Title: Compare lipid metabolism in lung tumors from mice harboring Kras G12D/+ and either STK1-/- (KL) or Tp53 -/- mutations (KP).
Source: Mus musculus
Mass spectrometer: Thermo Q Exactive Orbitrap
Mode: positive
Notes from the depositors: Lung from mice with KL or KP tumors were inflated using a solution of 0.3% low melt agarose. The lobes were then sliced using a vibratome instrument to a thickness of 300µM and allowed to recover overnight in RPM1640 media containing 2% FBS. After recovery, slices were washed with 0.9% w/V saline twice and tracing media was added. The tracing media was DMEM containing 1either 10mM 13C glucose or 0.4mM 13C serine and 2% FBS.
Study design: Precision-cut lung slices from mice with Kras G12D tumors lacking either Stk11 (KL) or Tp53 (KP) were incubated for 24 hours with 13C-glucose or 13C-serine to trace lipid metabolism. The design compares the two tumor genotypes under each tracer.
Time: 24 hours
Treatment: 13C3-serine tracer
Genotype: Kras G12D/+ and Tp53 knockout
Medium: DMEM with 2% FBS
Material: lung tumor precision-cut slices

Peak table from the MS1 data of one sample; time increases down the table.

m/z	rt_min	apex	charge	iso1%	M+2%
828.765	11.28	5.1e6	-	-	-
832.779	11.28	5.0e6	-	-	-
973.796	11.28	2.8e6	1	70	31
841.808	11.28	2.2e6	-	-	-
799.585	11.28	1.8e6	1	44	21
857.573	11.28	1.5e6	-	-	-
692.593	11.28	1.4e6	-	-	-
933.848	11.28	1.1e6	-	-	-
827.663	11.28	1.0e6	1	56	-
1649.084	11.28	9.9e5	1	121	-
1725.108	11.28	9.8e5	1	130	-
822.563	11.28	8.0e5	-	-	-
848.833	11.28	7.7e5	-	-	-
978.848	11.28	7.1e5	-	-	-
995.789	11.28	6.4e5	-	-	-
829.768	11.29	6.6e6	-	-	-
832.570	11.29	6.3e6	1	56	13
834.785	11.29	3.9e6	-	-	-
931.842	11.29	3.6e6	-	-	-
727.576	11.29	1.6e6	-	-	-
1723.100	11.29	1.4e6	-	-	-
1261.814	11.29	1.3e6	1	72	-
513.537	11.29	1.1e6	1	34	-
802.595	11.29	1.0e6	-	-	-
849.835	11.29	8.5e5	-	-	-
935.825	11.29	7.5e5	-	-	-
1653.102	11.29	7.3e5	-	-	-
512.197	11.30	3.1e6	1	23	-
828.554	11.30	3.1e6	1	51	-
805.575	11.30	2.8e6	-	-	-
649.401	11.30	2.0e6	1	40	-
887.005	11.30	1.8e6	1	61	-
823.548	11.30	1.6e6	1	61	-
1699.101	11.30	1.5e6	-	-	-
1678.112	11.30	9.1e5	-	-	-
822.474	11.30	7.1e5	-	-	-
914.817	11.30	6.9e5	-	-	-
796.585	11.30	6.4e5	-	-	-
929.835	11.31	2.8e6	-	-	-
840.575	11.31	2.7e6	1	61	22
843.815	11.31	1.9e6	-	-	-
844.614	11.31	1.2e6	1	63	-
565.519	11.31	1.1e6	-	-	-
1662.105	11.31	7.7e5	-	-	-
868.590	11.31	6.4e5	1	77	-
1724.105	11.32	1.3e6	-	-	-
1675.100	11.32	1.3e6	1	107	75
1773.006	11.32	7.5e5	1	135	73
851.563	11.32	7.1e5	-	-	-
856.595	11.33	2.4e6	1	51	23
813.976	11.33	2.2e6	2	86	-
1700.104	11.33	2.0e6	1	76	89
887.508	11.33	1.8e6	-	-	-
837.576	11.33	1.2e6	-	-	-
520.508	11.33	7.9e5	-	-	-
970.719	11.33	7.6e5	1	74	-
1679.118	11.33	6.2e5	-	-	-
873.622	11.34	2.2e6	1	56	21
1026.694	11.34	1.6e6	1	63	37
1626.947	11.34	1.1e6	1	96	52
820.549	11.34	8.6e5	1	52	-
1618.099	11.34	7.9e5	-	-	-
1628.093	11.34	6.6e5	-	-	-
797.531	11.35	1.3e6	-	-	-
1651.093	11.35	9.3e5	-	-	-
799.548	11.35	3.7e6	1	58	18
662.511	11.35	2.8e6	1	47	-
1484.069	11.35	2.2e6	1	96	-
736.491	11.35	2.0e6	1	39	-
1435.057	11.35	7.7e5	1	75	-
1529.080	11.35	7.1e5	1	85	-
1505.078	11.36	1.5e6	1	75	38
776.521	11.36	1.4e6	1	42	-
1509.073	11.36	7.5e5	-	-	-
1601.082	11.36	7.2e5	1	57	74
824.578	11.36	6.5e5	-	-	-
913.580	11.37	5.8e6	1	54	21
813.574	11.37	3.6e6	1	55	-
923.638	11.37	1.2e6	1	48	-
930.839	11.37	1.1e6	-	-	-
1626.087	11.37	7.9e5	1	84	-
773.553	11.37	7.7e5	-	-	-
1617.097	11.37	7.5e5	-	-	-
1460.069	11.38	6.1e6	1	90	48
796.548	11.38	2.7e6	1	55	28
789.575	11.38	1.9e6	1	34	-
834.525	11.38	1.9e6	-	-	-
736.586	11.38	1.4e6	1	47	-
1434.052	11.38	1.0e6	-	-	-
834.562	11.38	7.7e5	1	53	-
1652.096	11.38	7.5e5	-	-	-
783.576	11.38	7.2e5	-	-	-
1543.076	11.38	7.1e5	-	-	-
858.524	11.38	7.1e5	-	-	-
915.614	11.39	8.8e5	-	-	-
712.491	11.40	5.4e6	1	57	-
1534.084	11.40	8.4e5	-	-	-
827.590	11.40	8.0e5	1	54	-
758.568	11.40	7.6e5	-	-	-
820.569	11.40	6.3e5	-	-	-
1464.894	11.40	6.3e5	1	107	-
1540.105	11.40	6.2e5	-	-	-
591.534	11.41	5.8e6	1	38	10
715.575	11.41	5.3e6	1	41	-
950.799	11.41	1.7e6	-	-	-
810.526	11.41	1.4e6	-	-	-
897.019	11.41	9.1e5	2	88	-
846.754	11.41	8.8e5	-	-	-
858.584	11.41	8.3e5	-	-	-
910.822	11.41	7.3e5	-	-	-
801.563	11.41	7.3e5	1	57	-
882.754	11.41	6.6e5	-	-	-
934.854	11.41	6.3e5	-	-	-
547.472	11.41	6.2e5	-	-	-
785.606	11.42	5.5e6	1	51	13
734.569	11.42	3.7e6	-	-	-
860.806	11.42	1.7e6	1	74	-
534.488	11.42	1.4e6	1	42	-
763.548	11.42	1.2e6	-	-	-
531.462	11.42	1.1e6	-	-	-
1281.841	11.42	1.1e6	1	86	-
552.497	11.42	7.6e5	-	-	-
523.472	11.42	7.4e5	-	-	-
914.816	11.42	6.3e5	-	-	-
768.579	11.42	3.6e6	1	47	-
784.585	11.42	3.3e6	1	51	-
745.585	11.42	2.2e6	1	43	-
747.536	11.42	2.0e6	-	-	-
914.611	11.42	1.4e6	-	-	-
835.530	11.42	1.2e6	-	-	-
786.563	11.42	1.1e6	1	74	-
872.760	11.42	1.1e6	-	-	-
595.559	11.42	9.3e5	-	-	-
828.704	11.42	9.1e5	-	-	-
842.590	11.42	8.2e5	-	-	-
517.446	11.42	6.6e5	-	-	-
946.785	11.43	6.3e6	-	-	-
781.573	11.43	4.7e6	-	-	-
928.832	11.43	4.4e6	-	-	-
907.637	11.43	2.6e6	1	54	-
743.542	11.43	1.2e6	-	-	-
1535.088	11.43	8.2e5	-	-	-
805.606	11.43	7.9e5	-	-	-
820.609	11.43	6.6e5	-	-	-
741.542	11.43	6.5e5	-	-	-
949.795	11.44	2.7e6	-	-	-
735.572	11.44	2.0e6	-	-	-
821.613	11.44	1.5e6	1	59	96
760.584	11.44	1.3e6	1	67	-
825.626	11.44	1.2e6	1	31	47
738.542	11.44	1.2e6	-	-	-
825.693	11.44	9.6e5	-	-	-
849.764	11.44	9.1e5	1	58	-
826.536	11.44	7.9e5	-	-	-
724.527	11.44	6.3e5	-	-	-
816.597	11.44	6.2e5	-	-	-
746.533	11.45	4.5e6	-	-	-
516.426	11.45	1.6e6	-	-	-
564.429	11.45	1.1e6	-	-	-
951.802	11.45	8.1e5	-	-	-
646.581	11.46	3.8e6	1	45	12
835.621	11.46	2.2e6	1	51	-
1255.788	11.46	1.3e6	1	84	-
850.559	11.46	1.2e6	-	-	-
916.626	11.46	7.2e5	-	-	-
672.540	11.46	7.0e5	-	-	-
859.588	11.46	6.5e5	-	-	-
857.594	11.46	6.3e5	-	-	-
824.490	11.46	6.2e5	-	-	-
776.543	11.47	5.3e6	1	54	-
740.518	11.47	1.8e6	-	-	-
666.507	11.47	1.6e6	1	50	-
691.574	11.47	1.4e6	-	-	-
617.550	11.47	1.2e6	-	-	-
875.771	11.47	9.4e5	-	-	-
766.522	11.47	9.3e5	-	-	-
742.537	11.48	2.5e6	-	-	-
722.563	11.48	2.1e6	-	-	-
897.584	11.48	2.1e6	1	59	-
641.550	11.48	2.0e6	1	52	-
782.578	11.48	1.9e6	-	-	-
818.591	11.48	1.5e6	1	53	-
826.558	11.48	1.4e6	-	-	-
1448.068	11.48	1.1e6	1	69	-
745.550	11.48	8.8e5	-	-	-
948.330	11.48	8.6e5	-	-	-
1588.116	11.48	7.2e5	1	80	-
738.659	11.48	6.9e5	-	-	-
540.498	11.48	6.4e5	-	-	-
746.570	11.48	6.3e5	-	-	-
878.569	11.49	6.8e6	1	60	15
688.528	11.49	2.5e6	1	48	-
802.534	11.49	2.4e6	1	45	-
1510.085	11.49	2.2e6	1	110	-
1474.084	11.49	2.1e6	-	-	-
748.549	11.49	2.0e6	1	57	-
842.572	11.49	1.9e6	1	36	-
637.555	11.49	1.9e6	1	41	-
1499.087	11.49	1.7e6	1	38	-
894.601	11.49	1.4e6	1	59	-
